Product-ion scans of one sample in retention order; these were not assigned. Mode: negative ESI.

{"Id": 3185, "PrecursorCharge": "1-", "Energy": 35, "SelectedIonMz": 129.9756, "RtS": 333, "mz_values": [57.6622,58.0291,61.6968,61.9880,68.5342,69.1525,71.1440,75.5437,86.2605,92.7288], "intensity_values": [0.013,0.014,0.012,1.000,0.012,0.012,0.013,0.011,0.014,0.013]}

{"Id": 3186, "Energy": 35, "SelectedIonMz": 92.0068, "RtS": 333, "mz_values": [51.3410,54.1495,59.6155,60.2433,61.7871,62.1786,67.7846,70.0386,71.2542,81.8155], "intensity_values": [0.768,0.875,0.810,0.777,1.000,0.877,0.737,0.985,0.719,0.751]}

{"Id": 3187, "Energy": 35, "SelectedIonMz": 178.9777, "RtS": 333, "mz_values": [63.9928,81.9017,90.9976,122.9410,134.9876], "intensity_values": [0.158,0.156,0.745,0.159,1.000]}

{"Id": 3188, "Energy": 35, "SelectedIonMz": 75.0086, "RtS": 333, "mz_values": [52.9859,57.6676,61.2145,62.8294,75.0084], "intensity_values": [0.156,0.149,0.155,0.152,1.000]}

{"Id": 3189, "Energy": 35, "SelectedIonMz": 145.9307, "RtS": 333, "mz_values": [52.8953,61.9879,83.0496,90.9560,100.9334,102.9961], "intensity_values": [0.217,1.000,0.288,0.252,0.292,0.230]}

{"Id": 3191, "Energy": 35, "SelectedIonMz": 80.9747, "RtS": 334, "mz_values": [50.7188,53.0099,57.6589,64.0598,74.0235,76.8023,78.4148], "intensity_values": [0.837,0.844,0.873,0.884,0.981,1.000,0.871]}

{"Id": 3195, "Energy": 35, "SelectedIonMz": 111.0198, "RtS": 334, "mz_values": [55.0673,57.0126,60.8942,62.0823], "intensity_values": [0.749,0.774,0.828,1.000]}

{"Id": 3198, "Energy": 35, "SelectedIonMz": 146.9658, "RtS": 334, "mz_values": [61.9881], "intensity_values": [1.000]}

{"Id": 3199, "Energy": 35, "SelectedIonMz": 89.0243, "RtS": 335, "mz_values": [65.0947,77.3539,89.0241], "intensity_values": [0.153,0.147,1.000]}

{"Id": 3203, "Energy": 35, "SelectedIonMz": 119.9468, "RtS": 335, "mz_values": [54.1502,54.4878,55.7993,61.9881,73.2584,78.7398,81.7745,89.0637], "intensity_values": [0.075,0.074,0.082,1.000,0.081,0.084,0.081,0.077]}

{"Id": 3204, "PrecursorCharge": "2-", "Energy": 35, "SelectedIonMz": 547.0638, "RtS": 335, "mz_values": [78.9587,128.0351,143.0459,173.5545,254.0779,272.0885,547.0630,614.0032,790.0631,822.0391], "intensity_values": [1.000,0.111,0.127,0.080,0.068,0.066,0.743,0.058,0.070,0.076]}

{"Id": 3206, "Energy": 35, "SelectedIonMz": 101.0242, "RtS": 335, "mz_values": [60.2215,61.8288,69.0736,82.9188,85.3620,85.3692,93.0908], "intensity_values": [0.696,0.699,0.759,0.719,0.685,1.000,0.804]}

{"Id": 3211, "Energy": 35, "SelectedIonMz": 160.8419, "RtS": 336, "mz_values": [67.9599,104.9859,111.8469,160.8416], "intensity_values": [0.270,0.514,0.297,1.000]}

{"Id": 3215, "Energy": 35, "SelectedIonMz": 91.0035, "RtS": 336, "mz_values": [56.6822,64.8205,69.6764,82.4602,84.7063], "intensity_values": [0.825,0.903,1.000,0.970,0.931]}

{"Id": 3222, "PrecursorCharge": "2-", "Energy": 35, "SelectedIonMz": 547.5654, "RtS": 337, "mz_values": [78.9587,128.0349,143.0456,232.5036,254.0782,272.0892,536.3817,547.5638,822.0347,1015.1730], "intensity_values": [1.000,0.098,0.106,0.050,0.059,0.053,0.046,0.331,0.099,0.068]}

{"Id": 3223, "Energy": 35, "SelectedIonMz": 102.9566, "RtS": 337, "mz_values": [54.0490,65.5748,68.5827,68.8622,91.7638], "intensity_values": [0.846,1.000,0.876,0.989,0.906]}

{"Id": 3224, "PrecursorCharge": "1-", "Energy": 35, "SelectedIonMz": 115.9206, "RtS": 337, "mz_values": [52.6663,63.5014,65.9377,67.1329,70.3909,75.1392,82.5626,97.4032,99.9252,115.9203], "intensity_values": [0.426,0.433,0.389,0.409,0.454,0.427,0.406,0.420,1.000,0.690]}

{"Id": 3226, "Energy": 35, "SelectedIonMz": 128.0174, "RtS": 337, "mz_values": [56.1037,56.2696,57.3530,57.9753,62.3595,78.2284,83.6200,98.3711,101.0063], "intensity_values": [0.693,0.543,0.506,1.000,0.594,0.585,0.616,0.617,0.860]}

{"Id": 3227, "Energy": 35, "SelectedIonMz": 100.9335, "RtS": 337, "mz_values": [56.6747,59.0158,61.4029,64.0596,66.3454], "intensity_values": [0.925,1.000,0.967,0.845,0.896]}

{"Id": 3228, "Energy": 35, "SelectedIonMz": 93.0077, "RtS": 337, "mz_values": [51.9544,53.0171,60.2284,63.2685,64.7237,69.2752,72.7849,80.4968,87.1223], "intensity_values": [0.959,0.728,1.000,0.807,0.829,0.835,0.955,0.851,0.917]}

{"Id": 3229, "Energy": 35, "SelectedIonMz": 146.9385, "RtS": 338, "mz_values": [61.9881], "intensity_values": [1.000]}

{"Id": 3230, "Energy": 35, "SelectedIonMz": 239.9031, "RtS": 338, "mz_values": [128.0172,128.9090,149.9765,149.9831,150.0026,150.0151], "intensity_values": [1.000,0.732,0.698,0.959,0.875,0.699]}

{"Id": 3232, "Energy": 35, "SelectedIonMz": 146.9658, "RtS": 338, "mz_values": [61.9881], "intensity_values": [1.000]}

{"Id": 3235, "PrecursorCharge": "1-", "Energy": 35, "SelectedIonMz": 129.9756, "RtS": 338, "mz_values": [50.9242,61.9881,68.8814], "intensity_values": [0.010,1.000,0.011]}

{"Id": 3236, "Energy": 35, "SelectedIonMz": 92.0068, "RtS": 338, "mz_values": [51.0672,53.0644,57.0327,65.4654,69.5200,76.1119,79.7539,80.4277], "intensity_values": [0.791,0.802,0.805,1.000,0.771,0.752,0.822,0.809]}

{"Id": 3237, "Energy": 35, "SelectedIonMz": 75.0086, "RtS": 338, "mz_values": [55.5653,57.9348,59.4314,60.4706,63.2128,66.0178,75.0084], "intensity_values": [0.158,0.146,0.172,0.157,0.140,0.142,1.000]}

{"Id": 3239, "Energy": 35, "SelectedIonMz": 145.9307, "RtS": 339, "mz_values": [61.9881,93.0107,99.9252,111.8934], "intensity_values": [1.000,0.215,0.258,0.224]}

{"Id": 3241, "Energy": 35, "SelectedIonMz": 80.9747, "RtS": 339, "mz_values": [55.1943,64.5282,66.9510,67.1370], "intensity_values": [0.884,1.000,0.729,0.711]}

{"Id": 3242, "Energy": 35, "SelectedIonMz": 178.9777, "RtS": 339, "mz_values": [80.9603,90.9979,111.0431,117.8427,121.0569,134.9876,141.9164], "intensity_values": [0.164,1.000,0.175,0.162,0.172,0.859,0.178]}

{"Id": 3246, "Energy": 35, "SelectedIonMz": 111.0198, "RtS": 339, "mz_values": [55.3164,57.1280,57.6495,72.0480,74.5131,78.3111,80.8709,88.4618], "intensity_values": [1.000,0.730,0.784,0.729,0.763,0.743,0.824,0.817]}

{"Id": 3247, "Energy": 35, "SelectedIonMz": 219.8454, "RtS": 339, "mz_values": [83.8714,149.9871,150.0014,150.0086,218.1261], "intensity_values": [0.583,0.902,1.000,0.737,0.693]}

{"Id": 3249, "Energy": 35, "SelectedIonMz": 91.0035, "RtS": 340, "mz_values": [50.0815,50.3730,55.5235,57.8731,59.0135,64.8091,77.8439,83.5087,86.4814,87.2195], "intensity_values": [0.782,0.820,0.803,0.792,0.852,0.892,0.826,0.811,1.000,0.963]}

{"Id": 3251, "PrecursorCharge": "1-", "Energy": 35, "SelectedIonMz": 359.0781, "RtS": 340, "mz_values": [61.9881], "intensity_values": [1.000]}

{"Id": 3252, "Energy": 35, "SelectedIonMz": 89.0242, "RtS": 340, "mz_values": [54.1210,68.1051,72.3607,77.2630,83.7936,89.0241], "intensity_values": [0.185,0.141,0.160,0.150,0.144,1.000]}

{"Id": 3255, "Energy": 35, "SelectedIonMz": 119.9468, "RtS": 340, "mz_values": [52.6561,60.2676,61.9881,64.3197,64.3710,64.9179,69.5731,98.8371,102.9053], "intensity_values": [0.079,0.063,1.000,0.066,0.075,0.063,0.073,0.063,0.069]}

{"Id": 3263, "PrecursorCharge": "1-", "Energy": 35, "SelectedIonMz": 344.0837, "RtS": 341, "mz_values": [54.0532,61.9879,64.9599,68.9370,75.1105,134.0467], "intensity_values": [0.251,0.479,0.281,0.222,0.289,1.000]}

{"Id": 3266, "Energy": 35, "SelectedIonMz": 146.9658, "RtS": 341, "mz_values": [61.9881], "intensity_values": [1.000]}

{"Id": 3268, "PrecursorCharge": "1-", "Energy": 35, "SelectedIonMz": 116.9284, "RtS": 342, "mz_values": [60.0530,73.0290,99.9255,116.9283], "intensity_values": [0.038,0.181,1.000,0.729]}

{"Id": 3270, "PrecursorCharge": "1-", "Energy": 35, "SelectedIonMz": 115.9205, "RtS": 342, "mz_values": [79.8965,91.0963,99.9252,115.9202], "intensity_values": [0.281,0.266,1.000,0.599]}

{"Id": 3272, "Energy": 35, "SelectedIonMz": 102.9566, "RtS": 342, "mz_values": [56.2925,67.8883,76.3052,81.0817], "intensity_values": [1.000,0.954,0.842,0.945]}

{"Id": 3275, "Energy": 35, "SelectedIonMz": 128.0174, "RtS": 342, "mz_values": [50.5194,51.4206,66.7459,68.4457,75.7338,77.6486,83.7549,84.2646,91.1442,97.9352], "intensity_values": [0.969,0.775,1.000,0.878,0.957,0.956,0.921,0.984,0.869,0.836]}

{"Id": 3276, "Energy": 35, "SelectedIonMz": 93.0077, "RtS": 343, "mz_values": [62.5213,69.6871,85.3315,89.1687], "intensity_values": [0.885,0.932,0.891,1.000]}

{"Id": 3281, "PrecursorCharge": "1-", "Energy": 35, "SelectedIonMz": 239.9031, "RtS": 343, "mz_values": [50.9491,145.8260,150.0009,238.1960], "intensity_values": [0.749,0.749,0.851,1.000]}

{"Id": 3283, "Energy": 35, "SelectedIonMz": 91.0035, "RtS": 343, "mz_values": [71.6059,82.1348], "intensity_values": [1.000,0.987]}

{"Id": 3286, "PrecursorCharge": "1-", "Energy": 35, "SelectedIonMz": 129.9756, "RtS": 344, "mz_values": [58.9695,61.9881,85.0809,85.0840,85.9645,87.8799,120.0512,120.8692], "intensity_values": [0.013,1.000,0.014,0.011,0.012,0.015,0.012,0.013]}

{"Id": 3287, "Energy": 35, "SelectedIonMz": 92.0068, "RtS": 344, "mz_values": [51.5551,53.7439,62.7110], "intensity_values": [0.889,0.872,1.000]}

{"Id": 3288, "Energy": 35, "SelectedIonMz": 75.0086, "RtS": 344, "mz_values": [51.4212,51.6657,58.1255,63.2415,66.1498,69.0085,75.0084], "intensity_values": [0.190,0.258,0.193,0.169,0.177,0.223,1.000]}

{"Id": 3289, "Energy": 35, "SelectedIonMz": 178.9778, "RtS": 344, "mz_values": [90.9976,123.9662,134.9876,150.0054], "intensity_values": [0.735,0.172,1.000,0.191]}

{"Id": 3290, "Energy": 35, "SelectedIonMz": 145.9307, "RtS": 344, "mz_values": [54.9988,61.9881,79.0057,101.1291,123.0995], "intensity_values": [0.195,1.000,0.202,0.223,0.195]}

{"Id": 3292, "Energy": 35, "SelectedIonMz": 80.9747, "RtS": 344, "mz_values": [56.4696,71.2242], "intensity_values": [0.809,1.000]}

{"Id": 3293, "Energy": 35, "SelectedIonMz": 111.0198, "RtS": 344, "mz_values": [52.6525,58.8299,61.5806,61.7493,66.3083,73.4916,75.8280,88.4176], "intensity_values": [0.963,0.839,0.890,0.835,0.873,0.823,1.000,0.871]}

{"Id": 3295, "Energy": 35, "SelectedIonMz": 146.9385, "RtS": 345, "mz_values": [61.9881], "intensity_values": [1.000]}

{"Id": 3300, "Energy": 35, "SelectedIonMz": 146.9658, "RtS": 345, "mz_values": [61.9881], "intensity_values": [1.000]}

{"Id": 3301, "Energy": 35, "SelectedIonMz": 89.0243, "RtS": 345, "mz_values": [50.4290,64.4281,89.0241], "intensity_values": [0.155,0.166,1.000]}

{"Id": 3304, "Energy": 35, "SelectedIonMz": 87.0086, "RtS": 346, "mz_values": [51.4093,67.4177,70.3650,79.8135], "intensity_values": [0.947,0.962,1.000,0.923]}

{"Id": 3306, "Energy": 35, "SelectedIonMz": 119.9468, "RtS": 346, "mz_values": [53.0789,55.0610,61.9881,68.9155,81.9663], "intensity_values": [0.060,0.067,1.000,0.075,0.065]}

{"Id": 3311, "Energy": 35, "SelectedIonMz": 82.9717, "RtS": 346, "mz_values": [59.0405,62.6352,71.5098,75.3513], "intensity_values": [0.903,1.000,0.818,0.830]}

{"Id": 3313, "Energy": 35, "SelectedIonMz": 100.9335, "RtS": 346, "mz_values": [55.2922,75.8331,88.1999,98.2919], "intensity_values": [0.926,1.000,0.907,0.843]}

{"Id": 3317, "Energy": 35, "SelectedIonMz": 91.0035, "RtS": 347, "mz_values": [60.4723,74.4651,76.8349], "intensity_values": [0.902,0.983,1.000]}

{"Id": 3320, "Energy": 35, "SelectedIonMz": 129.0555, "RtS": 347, "mz_values": [52.0607,61.9880,98.0089,129.0553], "intensity_values": [0.501,1.000,0.502,0.533]}

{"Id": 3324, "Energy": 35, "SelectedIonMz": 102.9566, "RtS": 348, "mz_values": [57.1866,60.7957,73.9934,95.9376], "intensity_values": [1.000,0.967,0.950,0.861]}

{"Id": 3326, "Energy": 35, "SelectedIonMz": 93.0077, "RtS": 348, "mz_values": [52.1402,56.3162,84.6852], "intensity_values": [1.000,0.976,0.972]}

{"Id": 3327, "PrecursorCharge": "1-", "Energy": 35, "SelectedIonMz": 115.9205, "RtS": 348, "mz_values": [61.5259,64.0836,74.5161,80.6619,86.7916,89.8181,99.7102,99.9254,111.8088,115.9204], "intensity_values": [0.306,0.310,0.315,0.359,0.301,0.310,0.296,1.000,0.320,0.431]}

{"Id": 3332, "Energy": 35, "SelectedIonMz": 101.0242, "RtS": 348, "mz_values": [64.5823,64.6001,65.8607,84.1095,87.0618], "intensity_values": [0.983,0.966,1.000,0.985,0.958]}

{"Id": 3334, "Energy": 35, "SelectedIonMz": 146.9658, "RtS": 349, "mz_values": [61.9881], "intensity_values": [1.000]}

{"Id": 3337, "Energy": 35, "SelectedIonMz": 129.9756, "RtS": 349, "mz_values": [52.4604,58.4476,61.9881,67.9615,72.2109,75.0392,88.2505], "intensity_values": [0.011,0.013,1.000,0.011,0.012,0.013,0.012]}

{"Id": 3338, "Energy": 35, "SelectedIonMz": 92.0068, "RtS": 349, "mz_values": [51.8823,57.2408,60.9507,73.8894,77.8664,86.4085,88.3782], "intensity_values": [0.778,0.717,0.799,0.730,0.902,0.811,1.000]}

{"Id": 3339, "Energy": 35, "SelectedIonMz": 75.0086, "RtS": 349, "mz_values": [51.2072,51.6142,61.9186,75.0083], "intensity_values": [0.242,0.290,0.224,1.000]}

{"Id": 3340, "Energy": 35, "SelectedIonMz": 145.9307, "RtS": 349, "mz_values": [61.9881,65.8903,84.0729,120.0586,122.0389], "intensity_values": [1.000,0.213,0.225,0.202,0.231]}

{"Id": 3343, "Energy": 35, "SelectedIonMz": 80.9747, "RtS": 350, "mz_values": [58.4120,62.1082,62.9895,72.9381,75.9704], "intensity_values": [0.783,0.814,1.000,0.874,0.990]}

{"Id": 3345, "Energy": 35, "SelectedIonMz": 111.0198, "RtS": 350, "mz_values": [63.4941,65.3191,66.9120,74.1786,74.5080,81.6828,83.1278,85.1848,86.7222], "intensity_values": [0.948,0.848,0.938,0.980,0.994,1.000,0.783,0.898,0.863]}

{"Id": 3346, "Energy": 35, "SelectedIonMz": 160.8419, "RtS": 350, "mz_values": [59.0828,104.9859,125.8498,160.8421], "intensity_values": [0.479,1.000,0.426,0.514]}

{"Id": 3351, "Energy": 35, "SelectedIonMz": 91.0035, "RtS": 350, "mz_values": [62.2225,74.9364,78.4510,87.1097], "intensity_values": [0.916,0.829,0.945,1.000]}

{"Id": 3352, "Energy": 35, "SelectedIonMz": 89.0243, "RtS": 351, "mz_values": [50.1957,64.4113,68.1784,85.3147,89.0242], "intensity_values": [0.183,0.177,0.182,0.190,1.000]}

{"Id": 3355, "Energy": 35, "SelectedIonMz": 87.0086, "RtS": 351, "mz_values": [65.5165,66.6230,81.6835,82.6814], "intensity_values": [0.801,0.725,1.000,0.832]}

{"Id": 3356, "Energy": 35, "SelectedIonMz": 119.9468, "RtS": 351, "mz_values": [50.3116,61.9881,71.6297,75.6573,87.3438,88.7618,90.4257], "intensity_values": [0.064,1.000,0.058,0.062,0.064,0.063,0.073]}

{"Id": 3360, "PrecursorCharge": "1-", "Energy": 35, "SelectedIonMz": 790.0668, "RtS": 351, "mz_values": [61.9880,146.9653,156.0496,211.8174,376.7620,388.9984,408.4506,528.2687,712.3851,790.0663], "intensity_values": [1.000,0.919,0.601,0.593,0.667,0.582,0.608,0.624,0.723,0.911]}

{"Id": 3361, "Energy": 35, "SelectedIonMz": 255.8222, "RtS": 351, "mz_values": [61.9879,87.9581,88.1083,119.8928,119.9466,219.8453], "intensity_values": [0.523,0.128,0.130,0.143,0.166,1.000]}

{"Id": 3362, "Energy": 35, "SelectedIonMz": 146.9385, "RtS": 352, "mz_values": [61.9881], "intensity_values": [1.000]}

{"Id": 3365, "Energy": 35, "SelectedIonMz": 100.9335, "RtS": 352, "mz_values": [56.8954,58.9522,64.0789,70.0856], "intensity_values": [0.937,0.901,0.937,1.000]}

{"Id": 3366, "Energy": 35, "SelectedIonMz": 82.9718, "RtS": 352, "mz_values": [52.7930,54.8173,56.9970,64.9517,74.2695,77.8372], "intensity_values": [0.911,0.871,0.872,1.000,0.844,0.794]}

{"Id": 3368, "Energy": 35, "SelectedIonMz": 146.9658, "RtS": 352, "mz_values": [61.9881], "intensity_values": [1.000]}

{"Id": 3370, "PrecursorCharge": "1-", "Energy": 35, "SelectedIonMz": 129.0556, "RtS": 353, "mz_values": [55.4880,61.9879,64.4051,75.3198,75.3221,87.2210,95.9724,96.3844,119.5214,120.9327], "intensity_values": [0.740,1.000,0.812,0.893,0.836,0.750,0.773,0.709,0.729,0.726]}

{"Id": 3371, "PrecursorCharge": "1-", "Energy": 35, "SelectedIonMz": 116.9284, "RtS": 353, "mz_values": [59.0134,60.0343,73.0291,99.9255,116.9282], "intensity_values": [0.059,0.042,0.166,1.000,0.774]}

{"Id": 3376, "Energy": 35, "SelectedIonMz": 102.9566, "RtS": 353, "mz_values": [55.3162,57.7988,62.3114,71.2762,74.9904,75.9310,76.3299], "intensity_values": [0.833,1.000,0.838,0.872,0.934,0.837,0.939]}

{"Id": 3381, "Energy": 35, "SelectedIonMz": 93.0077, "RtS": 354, "mz_values": [51.2722,51.7795,53.6144,64.0492,72.3535,85.0541], "intensity_values": [0.749,0.795,0.798,0.886,0.911,1.000]}

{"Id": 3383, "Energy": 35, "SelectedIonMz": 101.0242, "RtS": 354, "mz_values": [51.7647,53.2714,58.2349,64.6528,65.8657,68.8998,78.7914,83.1242], "intensity_values": [0.898,0.863,0.898,0.828,0.896,0.971,1.000,0.793]}

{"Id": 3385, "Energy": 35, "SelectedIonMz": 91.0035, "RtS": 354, "mz_values": [50.6772,51.5710,52.5169,71.2587], "intensity_values": [0.855,0.984,0.866,1.000]}

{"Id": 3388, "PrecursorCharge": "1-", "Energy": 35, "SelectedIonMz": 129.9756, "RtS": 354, "mz_values": [54.9120,61.9881,75.0857,105.8962,109.1356,113.1533], "intensity_values": [0.010,1.000,0.011,0.010,0.010,0.011]}

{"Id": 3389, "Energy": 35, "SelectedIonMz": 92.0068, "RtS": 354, "mz_values": [62.7494,64.0289,80.3226], "intensity_values": [1.000,0.815,0.953]}

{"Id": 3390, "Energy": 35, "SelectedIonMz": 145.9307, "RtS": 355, "mz_values": [61.9879,64.9845,87.0441,98.1358,105.1176], "intensity_values": [1.000,0.295,0.339,0.317,0.316]}

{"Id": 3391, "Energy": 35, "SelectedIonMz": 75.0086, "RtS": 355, "mz_values": [61.0042,64.7291,68.8851,73.4945,75.0085], "intensity_values": [0.182,0.203,0.197,0.173,1.000]}

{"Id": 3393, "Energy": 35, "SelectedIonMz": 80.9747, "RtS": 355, "mz_values": [53.2989,71.0008,74.0317,75.8537], "intensity_values": [1.000,0.842,0.886,0.918]}

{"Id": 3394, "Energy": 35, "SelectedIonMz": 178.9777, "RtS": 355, "mz_values": [67.0505,90.9977,120.0282,134.9875,136.9897,146.9564,169.0904], "intensity_values": [0.210,1.000,0.231,0.963,0.204,0.229,0.229]}

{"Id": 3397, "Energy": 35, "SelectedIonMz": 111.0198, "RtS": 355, "mz_values": [55.8444,57.7144,70.4638,86.1233,90.7416,98.1259,106.4871], "intensity_values": [0.961,0.876,0.879,0.837,0.924,1.000,0.957]}

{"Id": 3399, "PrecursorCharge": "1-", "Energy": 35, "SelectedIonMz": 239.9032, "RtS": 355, "mz_values": [53.7529,58.3232,65.8409,98.4538,98.5306,104.0269,109.8365,120.0270,122.8435,196.7346], "intensity_values": [0.668,0.740,1.000,0.771,0.744,0.725,0.789,0.752,0.695,0.739]}

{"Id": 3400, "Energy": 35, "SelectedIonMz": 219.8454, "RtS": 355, "mz_values": [51.5819,88.6888,91.5849,96.5611,113.1992,125.7093,149.9832,149.9984,172.7383,173.5443], "intensity_values": [0.373,0.348,0.320,0.350,0.344,0.385,0.396,0.470,0.359,1.000]}

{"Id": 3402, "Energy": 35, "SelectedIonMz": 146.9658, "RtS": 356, "mz_values": [61.9881], "intensity_values": [1.000]}

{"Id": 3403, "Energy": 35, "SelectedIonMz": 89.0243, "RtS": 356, "mz_values": [58.4627,59.6684,61.7730,71.4029,72.8039,73.1149,74.1351,79.0111,87.0160,89.0242], "intensity_values": [0.143,0.134,0.118,0.123,0.116,0.117,0.114,0.120,0.140,1.000]}

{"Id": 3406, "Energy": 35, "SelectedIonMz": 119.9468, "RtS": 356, "mz_values": [50.0580,55.9085,61.9881,68.0420,72.9729], "intensity_values": [0.074,0.073,1.000,0.086,0.081]}

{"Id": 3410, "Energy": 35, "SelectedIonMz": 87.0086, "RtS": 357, "mz_values": [70.5620,70.9015], "intensity_values": [0.998,1.000]}

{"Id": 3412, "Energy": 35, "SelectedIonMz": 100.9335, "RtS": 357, "mz_values": [60.2325,62.7912,66.0759,68.9324,72.2280,86.9734], "intensity_values": [0.886,0.974,0.861,0.999,1.000,0.819]}

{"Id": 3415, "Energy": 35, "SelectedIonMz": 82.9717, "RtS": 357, "mz_values": [55.3498,64.0794,73.3214,78.0907], "intensity_values": [0.835,1.000,0.931,0.872]}

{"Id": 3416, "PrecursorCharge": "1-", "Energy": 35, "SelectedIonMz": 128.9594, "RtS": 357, "mz_values": [55.8606,66.9530,73.1918,75.1727,75.8419,84.6662,94.0237], "intensity_values": [0.898,0.858,0.830,0.913,1.000,0.833,0.914]}

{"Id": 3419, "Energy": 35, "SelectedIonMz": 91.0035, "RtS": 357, "mz_values": [55.9902,57.7339,67.1485,72.9812], "intensity_values": [0.994,0.988,0.871,1.000]}

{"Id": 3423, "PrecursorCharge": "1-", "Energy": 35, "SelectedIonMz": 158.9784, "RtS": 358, "mz_values": [68.9954,94.8637,102.9884,111.9398,112.9849,130.9832], "intensity_values": [0.174,0.123,1.000,0.112,0.099,0.793]}

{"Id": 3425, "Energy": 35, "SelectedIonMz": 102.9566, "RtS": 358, "mz_values": [51.9875,52.7988,55.2759,61.5345,65.8075,88.9313,95.6897,95.7794], "intensity_values": [0.831,0.914,1.000,0.820,0.788,0.934,0.900,0.731]}

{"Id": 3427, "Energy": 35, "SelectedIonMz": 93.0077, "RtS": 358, "mz_values": [54.4066,57.0550,60.2252,63.2494,67.5954,79.3473,82.0818,86.6349,87.7176,88.2167], "intensity_values": [0.826,0.887,0.840,1.000,0.828,0.833,0.833,0.880,0.812,0.876]}

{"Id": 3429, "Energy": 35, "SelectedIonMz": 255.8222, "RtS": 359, "mz_values": [61.9880,72.9957,79.1152,102.1028,119.9468,175.9042,219.8452,236.7274], "intensity_values": [0.582,0.103,0.137,0.111,0.152,0.113,1.000,0.111]}

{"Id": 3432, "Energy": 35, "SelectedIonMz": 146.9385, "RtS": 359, "mz_values": [61.9881], "intensity_values": [1.000]}

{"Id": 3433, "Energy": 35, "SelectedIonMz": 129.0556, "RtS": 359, "mz_values": [57.2224,58.5106,61.9879,64.4674,68.9711,71.0924,76.7665,100.7408,115.4332,116.3782], "intensity_values": [0.417,0.387,1.000,0.401,0.415,0.482,0.464,0.406,0.466,0.392]}

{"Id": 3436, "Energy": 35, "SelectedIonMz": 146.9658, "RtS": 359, "mz_values": [61.9881], "intensity_values": [1.000]}

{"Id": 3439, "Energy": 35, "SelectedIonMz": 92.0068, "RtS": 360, "mz_values": [51.6802,57.3975,57.5783,63.7050,64.6049,66.3888,76.4458,82.3821], "intensity_values": [0.818,0.883,0.928,1.000,0.859,0.991,0.924,0.952]}

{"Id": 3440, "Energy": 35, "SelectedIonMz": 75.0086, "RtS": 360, "mz_values": [52.9960,53.2557,55.0260,55.1924,57.1025,63.3999,73.2537,75.0084], "intensity_values": [0.175,0.162,0.170,0.153,0.167,0.161,0.187,1.000]}

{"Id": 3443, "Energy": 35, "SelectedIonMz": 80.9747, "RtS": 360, "mz_values": [57.5608], "intensity_values": [1.000]}

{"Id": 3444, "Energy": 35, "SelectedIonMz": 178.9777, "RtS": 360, "mz_values": [90.9977,93.8936,125.0999,134.9875], "intensity_values": [0.806,0.208,0.198,1.000]}

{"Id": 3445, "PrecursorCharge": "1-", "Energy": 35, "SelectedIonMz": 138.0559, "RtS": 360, "mz_values": [81.1134,83.9278,116.0732,118.8743], "intensity_values": [0.899,0.964,1.000,0.925]}

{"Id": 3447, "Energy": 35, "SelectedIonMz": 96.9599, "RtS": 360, "mz_values": [55.9200,78.9587,79.9572,96.9599], "intensity_values": [0.089,0.948,0.612,1.000]}

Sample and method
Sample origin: Vibrio cholerae
Instrument: Thermo Fusion Orbitrap
Method: rp neg
Material: bacterial cells
Strain: N16961 background
Sample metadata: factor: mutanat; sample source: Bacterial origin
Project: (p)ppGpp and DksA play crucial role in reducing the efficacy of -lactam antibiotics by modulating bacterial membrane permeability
